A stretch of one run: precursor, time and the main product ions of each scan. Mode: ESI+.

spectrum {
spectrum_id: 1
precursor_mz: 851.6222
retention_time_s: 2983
M/Z  Int. (%)
149.023  45
167.056  32
199.169  28
223.064  27
225.043  32
227.201  33
285.009  98
286.010  27
299.062  95
300.062  29
355.070  90
356.070  36
359.028  100
360.028  39
}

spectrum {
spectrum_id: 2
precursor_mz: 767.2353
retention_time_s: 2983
M/Z  Int. (%)
175.133  96
184.073  34
199.169  18
227.201  100
228.204  25
233.175  44
255.232  78
256.235  27
264.268  13
278.284  30
307.263  42
342.300  25
343.303  18
537.488  17
}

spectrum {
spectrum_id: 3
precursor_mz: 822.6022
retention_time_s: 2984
M/Z  Int. (%)
115.076  65
117.091  63
133.086  23
149.023  41
171.138  59
175.133  36
227.200  100
255.232  80
299.062  20
299.258  20
307.263  19
311.294  83
313.273  20
451.154  20
}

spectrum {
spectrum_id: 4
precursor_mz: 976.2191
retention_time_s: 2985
M/Z  Int. (%)
149.023  42
173.060  27
175.133  41
184.073  60
219.175  38
225.043  69
227.201  33
259.169  32
264.268  58
278.284  100
299.061  64
307.263  68
359.028  44
537.487  36
}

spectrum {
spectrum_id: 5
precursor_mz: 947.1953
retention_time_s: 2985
M/Z  Int. (%)
133.086  100
149.023  40
175.133  85
225.042  66
227.200  89
259.169  49
278.284  58
285.009  40
299.061  88
307.263  96
359.028  54
418.995  38
429.256  69
485.319  55
}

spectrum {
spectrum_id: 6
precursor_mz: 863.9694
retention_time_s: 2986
M/Z  Int. (%)
184.073  28
219.174  58
225.043  42
227.201  97
233.175  34
278.284  38
283.263  36
299.061  59
299.258  33
307.263  100
308.267  27
313.274  28
355.069  33
359.028  38
}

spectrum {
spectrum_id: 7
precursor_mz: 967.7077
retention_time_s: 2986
M/Z  Int. (%)
149.023  23
177.164  22
219.175  32
225.043  34
238.253  27
250.253  26
255.232  100
278.284  21
285.009  32
299.061  63
307.263  29
355.070  32
359.028  51
537.486  21
}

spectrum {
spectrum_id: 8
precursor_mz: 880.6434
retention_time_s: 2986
M/Z  Int. (%)
133.086  40
149.023  28
157.122  16
175.133  31
184.073  23
225.043  22
227.201  100
228.204  15
283.263  24
299.061  26
307.263  43
358.196  22
359.028  18
416.147  14
}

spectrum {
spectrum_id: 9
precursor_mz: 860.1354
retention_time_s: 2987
M/Z  Int. (%)
133.086  18
149.023  23
157.122  14
175.133  26
219.174  23
225.043  8
227.200  100
228.204  16
233.174  9
278.284  9
299.061  10
307.263  41
308.266  10
413.267  8
}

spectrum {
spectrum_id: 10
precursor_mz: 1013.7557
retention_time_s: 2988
M/Z  Int. (%)
225.043  8
227.201  96
228.204  24
255.232  15
270.279  20
278.284  11
282.279  20
283.263  100
284.266  29
299.062  9
495.266  8
605.562  16
606.565  7
623.573  8
}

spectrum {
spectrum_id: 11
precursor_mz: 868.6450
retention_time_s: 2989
M/Z  Int. (%)
133.086  38
149.023  100
157.122  28
167.034  15
175.133  63
184.073  16
225.043  17
227.200  67
233.175  25
255.232  50
283.263  12
299.062  22
307.263  36
358.195  12
}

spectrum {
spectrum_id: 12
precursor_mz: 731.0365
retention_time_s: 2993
M/Z  Int. (%)
219.174  27
227.201  82
233.175  94
238.253  44
255.232  53
278.284  36
299.062  29
307.263  90
340.357  100
341.360  27
359.029  26
537.487  93
538.491  38
561.479  29
}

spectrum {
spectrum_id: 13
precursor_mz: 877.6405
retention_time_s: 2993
M/Z  Int. (%)
199.169  12
219.174  25
225.043  15
227.201  100
228.204  17
299.062  18
307.263  72
308.266  19
355.070  13
358.196  25
359.029  16
416.147  12
539.229  19
599.250  12
}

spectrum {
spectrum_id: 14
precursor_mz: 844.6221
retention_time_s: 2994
M/Z  Int. (%)
175.133  80
184.073  20
219.174  66
225.043  26
227.200  27
233.175  39
264.268  18
278.284  60
299.061  29
307.263  100
308.266  23
309.278  27
359.029  17
537.487  20
}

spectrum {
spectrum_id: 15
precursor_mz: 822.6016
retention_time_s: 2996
M/Z  Int. (%)
115.076  43
117.091  43
133.086  17
149.023  30
157.122  13
173.132  18
175.133  22
184.073  14
227.201  100
241.216  13
255.232  46
269.247  51
299.061  20
307.263  15
}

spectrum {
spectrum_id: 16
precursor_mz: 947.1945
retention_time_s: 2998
M/Z  Int. (%)
133.086  45
149.023  86
175.133  34
225.043  36
227.201  22
259.170  24
278.284  29
299.062  48
307.263  45
359.028  28
429.255  100
485.318  97
486.320  23
579.495  25
}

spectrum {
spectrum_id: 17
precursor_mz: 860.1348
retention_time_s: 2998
M/Z  Int. (%)
123.117  20
133.086  67
149.023  95
157.122  58
175.133  97
219.174  75
225.043  30
227.200  100
233.175  34
278.284  24
299.062  36
307.263  88
413.266  32
469.329  30
}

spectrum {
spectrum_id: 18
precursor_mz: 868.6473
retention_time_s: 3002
M/Z  Int. (%)
133.086  46
149.023  100
157.122  32
167.034  13
175.133  65
184.073  15
225.043  15
227.200  62
233.175  27
255.232  42
299.061  23
307.263  42
479.528  12
679.462  12
}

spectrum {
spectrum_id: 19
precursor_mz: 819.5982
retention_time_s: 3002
M/Z  Int. (%)
175.133  29
225.043  34
227.200  64
269.247  51
285.009  63
299.061  100
300.062  34
307.263  33
355.070  69
356.070  27
359.028  78
360.029  31
427.246  39
429.261  35
}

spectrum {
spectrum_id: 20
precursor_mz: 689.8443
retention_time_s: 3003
M/Z  Int. (%)
175.133  2
184.073  17
227.200  91
255.232  100
}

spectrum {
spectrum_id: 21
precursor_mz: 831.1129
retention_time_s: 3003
M/Z  Int. (%)
115.076  17
117.091  18
133.086  7
149.023  12
157.122  5
175.133  12
219.174  22
227.201  100
228.204  10
233.174  5
278.284  6
307.263  43
308.266  7
368.143  7
}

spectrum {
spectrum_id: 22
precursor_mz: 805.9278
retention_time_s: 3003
M/Z  Int. (%)
175.133  16
199.169  29
219.174  14
220.178  10
227.201  34
255.232  20
301.141  31
302.144  11
307.263  10
309.279  30
370.173  9
413.266  100
414.269  63
415.272  12
}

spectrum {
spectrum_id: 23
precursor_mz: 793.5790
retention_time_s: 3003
M/Z  Int. (%)
113.060  31
115.076  87
117.091  100
123.117  12
133.086  25
149.023  43
157.122  29
175.133  55
184.073  17
199.169  17
227.200  29
233.175  21
255.232  18
307.263  21
}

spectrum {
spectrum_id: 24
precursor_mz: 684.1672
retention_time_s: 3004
M/Z  Int. (%)
149.023  58
157.122  42
175.133  100
233.175  40
278.284  35
285.009  34
299.061  40
355.070  39
359.028  79
534.374  60
602.511  63
603.515  31
604.526  84
605.529  31
}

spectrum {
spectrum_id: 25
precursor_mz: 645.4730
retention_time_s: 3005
M/Z  Int. (%)
135.117  6
149.023  12
157.122  15
175.133  40
227.201  17
233.174  16
264.268  37
278.284  100
279.287  22
283.263  5
290.284  6
307.263  6
376.252  8
535.296  8
}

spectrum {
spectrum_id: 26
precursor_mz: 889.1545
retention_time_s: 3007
M/Z  Int. (%)
133.086  8
149.023  100
150.027  10
167.034  15
167.056  9
175.133  11
225.043  11
239.095  10
285.009  11
299.062  15
307.263  9
311.258  8
355.069  7
359.028  19
}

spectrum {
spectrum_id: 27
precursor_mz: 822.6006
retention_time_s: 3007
M/Z  Int. (%)
115.076  64
117.091  67
133.086  34
149.023  45
157.122  23
173.133  21
175.133  38
227.201  100
255.232  60
269.248  24
283.263  20
299.062  29
307.263  30
340.358  21
}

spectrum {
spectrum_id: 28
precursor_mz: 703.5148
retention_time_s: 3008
M/Z  Int. (%)
149.023  7
157.122  9
175.133  23
184.073  93
227.201  14
233.175  9
285.010  7
299.061  8
307.263  7
312.326  8
340.357  100
355.070  8
359.028  8
534.374  6
}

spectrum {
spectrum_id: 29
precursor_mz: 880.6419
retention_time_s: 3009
M/Z  Int. (%)
133.086  64
149.023  39
157.122  26
175.133  48
184.073  43
219.174  20
225.043  32
227.201  93
228.204  21
255.233  21
299.061  39
307.263  52
309.278  100
359.029  25
}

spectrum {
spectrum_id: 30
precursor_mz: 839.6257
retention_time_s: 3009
M/Z  Int. (%)
117.091  71
133.086  38
149.023  25
157.122  26
175.133  49
184.073  19
213.185  18
227.201  100
228.204  20
233.175  18
269.247  35
283.263  42
307.263  28
837.607  54
}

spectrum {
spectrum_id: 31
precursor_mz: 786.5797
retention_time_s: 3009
M/Z  Int. (%)
175.133  15
184.073  7
203.143  8
219.174  100
220.178  25
227.201  11
233.175  8
299.062  6
307.263  8
340.357  4
393.298  9
394.301  10
414.269  5
537.488  5
}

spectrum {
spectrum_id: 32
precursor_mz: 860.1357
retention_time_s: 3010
M/Z  Int. (%)
133.086  47
149.023  48
157.122  30
175.133  58
219.174  31
225.043  21
227.201  100
228.204  16
233.175  21
278.284  19
299.062  27
307.263  66
359.029  15
471.201  17
}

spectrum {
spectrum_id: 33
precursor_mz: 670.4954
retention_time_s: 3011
M/Z  Int. (%)
149.023  13
157.122  14
175.133  33
227.201  100
233.175  17
285.010  16
290.284  19
299.061  13
355.070  13
359.028  24
360.029  19
361.026  17
590.512  34
591.516  13
}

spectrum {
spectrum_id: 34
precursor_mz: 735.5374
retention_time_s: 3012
M/Z  Int. (%)
113.060  5
115.076  26
117.091  36
149.023  12
157.122  8
175.133  11
184.073  11
199.169  26
227.200  100
228.203  11
255.232  93
256.235  12
278.284  8
283.263  29
}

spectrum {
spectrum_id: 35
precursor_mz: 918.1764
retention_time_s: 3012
M/Z  Int. (%)
133.086  92
149.023  73
163.112  43
175.133  76
184.074  43
219.174  42
225.042  54
227.200  54
259.169  49
299.061  57
307.263  94
368.143  47
369.151  53
471.200  100
}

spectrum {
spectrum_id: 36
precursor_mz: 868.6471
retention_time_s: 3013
M/Z  Int. (%)
133.086  69
149.023  98
157.122  43
167.034  17
175.133  92
184.074  32
225.043  31
227.200  100
233.175  39
255.232  59
299.061  38
299.258  20
307.263  64
359.027  16
}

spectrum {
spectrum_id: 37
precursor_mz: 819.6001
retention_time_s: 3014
M/Z  Int. (%)
175.133  26
225.043  33
227.201  34
285.009  57
299.061  100
300.062  34
307.263  32
340.357  55
355.070  62
356.070  27
359.028  74
360.028  29
418.995  30
429.261  28
}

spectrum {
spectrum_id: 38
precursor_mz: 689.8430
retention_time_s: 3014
M/Z  Int. (%)
149.023  5
157.122  6
175.133  13
184.073  6
227.200  94
233.175  6
255.232  100
278.284  13
290.284  12
291.288  2
307.263  3
413.265  2
590.512  2
}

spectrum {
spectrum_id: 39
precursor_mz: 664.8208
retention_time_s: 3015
M/Z  Int. (%)
157.122  4
175.133  10
227.200  5
233.174  4
264.268  27
265.272  6
266.284  5
278.284  100
279.287  35
280.291  4
292.299  4
359.028  12
439.203  4
495.265  4
}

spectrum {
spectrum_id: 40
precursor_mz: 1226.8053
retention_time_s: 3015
M/Z  Int. (%)
86.097  3
89.060  6
91.058  2
95.086  3
105.034  2
113.060  8
184.073  3
188.083  4
203.107  23
204.110  3
219.174  6
259.169  100
260.173  17
278.284  3
}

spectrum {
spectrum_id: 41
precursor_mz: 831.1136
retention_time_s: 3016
M/Z  Int. (%)
115.076  16
117.091  17
133.086  6
149.023  10
157.122  6
175.133  10
219.174  7
227.201  100
228.204  10
278.284  6
307.263  46
308.266  7
367.136  6
368.143  13
}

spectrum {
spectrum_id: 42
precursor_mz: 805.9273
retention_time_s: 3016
M/Z  Int. (%)
175.133  14
184.073  6
189.016  6
199.169  17
227.201  23
233.174  7
255.232  12
301.141  33
302.144  12
307.263  10
309.279  19
413.266  100
414.269  59
415.272  12
}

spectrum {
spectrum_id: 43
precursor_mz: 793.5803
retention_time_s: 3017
M/Z  Int. (%)
113.060  26
115.076  83
117.091  91
133.086  25
149.023  36
149.133  10
157.122  25
175.133  50
184.073  25
227.201  100
233.174  17
241.216  17
255.232  31
307.263  17
}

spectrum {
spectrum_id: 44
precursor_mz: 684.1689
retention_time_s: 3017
M/Z  Int. (%)
149.023  53
157.122  48
175.133  100
225.043  27
233.174  42
278.284  31
285.010  41
299.061  39
355.070  52
359.028  65
602.512  54
603.512  34
604.527  100
605.532  49
}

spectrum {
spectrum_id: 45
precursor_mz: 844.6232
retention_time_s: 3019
M/Z  Int. (%)
175.133  71
184.073  21
225.043  29
227.200  33
233.174  40
278.284  51
299.061  29
307.263  100
308.266  24
349.346  20
359.028  20
366.374  29
451.376  45
452.379  56
}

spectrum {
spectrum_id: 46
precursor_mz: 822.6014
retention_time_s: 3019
M/Z  Int. (%)
115.076  95
117.091  92
133.086  52
149.023  62
157.122  31
175.133  48
184.074  34
225.043  32
227.201  100
255.232  56
299.062  56
307.263  42
340.357  39
418.995  29
}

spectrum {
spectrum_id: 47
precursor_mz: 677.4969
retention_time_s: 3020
M/Z  Int. (%)
95.086  4
97.065  4
99.081  5
115.076  12
117.091  15
175.133  5
227.200  100
228.204  19
255.232  98
256.235  22
264.268  5
278.284  30
290.284  18
291.287  5
}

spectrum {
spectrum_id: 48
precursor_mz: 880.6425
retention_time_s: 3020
M/Z  Int. (%)
133.086  77
149.024  47
157.122  29
167.056  35
175.133  56
184.073  29
225.043  45
227.201  100
299.062  62
307.263  66
309.278  35
340.357  44
359.028  29
431.271  37
}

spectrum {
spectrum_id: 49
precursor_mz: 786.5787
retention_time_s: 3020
M/Z  Int. (%)
175.133  77
184.073  34
219.174  100
220.178  24
225.043  21
227.201  79
233.175  40
299.062  24
307.263  41
340.357  39
393.298  43
394.301  46
413.267  20
414.269  23
}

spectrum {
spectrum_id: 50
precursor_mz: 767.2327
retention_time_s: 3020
M/Z  Int. (%)
175.133  100
184.073  95
185.081  26
199.169  18
227.200  85
228.204  20
233.175  51
255.232  56
256.235  20
278.284  73
290.284  35
307.263  39
340.357  28
549.488  16
}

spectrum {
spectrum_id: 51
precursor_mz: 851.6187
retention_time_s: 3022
M/Z  Int. (%)
149.023  26
167.056  34
175.133  28
223.063  25
225.043  34
227.200  34
285.009  98
286.010  25
299.062  98
300.062  28
355.070  92
356.070  34
359.028  100
360.029  36
}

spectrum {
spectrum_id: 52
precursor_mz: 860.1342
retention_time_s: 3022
M/Z  Int. (%)
133.086  33
149.023  31
157.122  22
175.133  39
184.073  13
225.043  20
227.201  100
228.204  17
233.174  13
278.284  20
299.062  24
307.263  46
359.028  13
471.201  20
}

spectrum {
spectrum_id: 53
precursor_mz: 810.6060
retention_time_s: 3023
M/Z  Int. (%)
113.060  39
115.076  84
117.091  100
133.086  47
149.023  63
157.122  29
175.133  64
184.073  45
227.201  62
233.175  25
255.232  34
278.284  53
290.284  24
307.263  43
}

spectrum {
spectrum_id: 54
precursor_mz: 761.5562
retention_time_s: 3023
M/Z  Int. (%)
175.133  33
184.073  65
199.169  67
223.064  34
225.043  38
227.201  100
255.232  41
285.010  68
299.062  89
309.279  64
328.285  77
342.300  36
355.070  76
359.028  50
}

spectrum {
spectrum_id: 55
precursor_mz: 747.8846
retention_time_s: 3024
M/Z  Int. (%)
157.122  24
175.133  61
184.073  100
195.084  19
199.169  16
227.200  44
233.175  27
255.232  25
299.061  15
301.125  26
307.263  19
309.278  16
331.082  23
550.257  27
}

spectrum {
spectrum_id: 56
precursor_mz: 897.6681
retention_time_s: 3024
M/Z  Int. (%)
133.086  94
149.023  58
157.122  51
167.056  65
175.133  100
184.073  57
225.043  69
259.169  73
285.009  56
299.062  92
301.060  50
307.263  80
359.028  72
361.026  61
}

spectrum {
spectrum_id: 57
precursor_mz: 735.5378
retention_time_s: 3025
M/Z  Int. (%)
113.060  11
115.076  60
117.091  79
149.023  14
157.122  16
175.133  28
184.073  34
199.169  19
227.200  100
228.204  12
255.232  90
256.235  11
278.284  23
283.263  18
}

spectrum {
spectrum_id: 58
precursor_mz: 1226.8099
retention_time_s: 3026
M/Z  Int. (%)
89.060  6
95.086  3
105.034  3
113.060  8
133.086  2
163.112  3
184.073  4
188.083  4
203.107  23
204.110  3
219.174  8
259.169  100
260.172  16
278.284  3
}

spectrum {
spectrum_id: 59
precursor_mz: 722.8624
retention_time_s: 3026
M/Z  Int. (%)
157.122  14
175.133  36
184.073  100
185.077  11
227.201  24
233.175  16
255.232  15
278.284  21
307.263  9
313.273  16
549.488  18
550.491  10
551.503  33
552.506  14
}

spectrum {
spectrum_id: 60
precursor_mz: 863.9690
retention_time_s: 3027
M/Z  Int. (%)
184.073  32
225.043  63
227.200  75
233.175  43
278.284  38
285.009  35
299.062  85
299.258  37
307.263  100
309.278  33
313.273  32
355.070  47
359.028  50
418.994  32
}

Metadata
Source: Theonella swinhoei
Acquired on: Q Exactive
Strain: yellow chemotype
Dataset: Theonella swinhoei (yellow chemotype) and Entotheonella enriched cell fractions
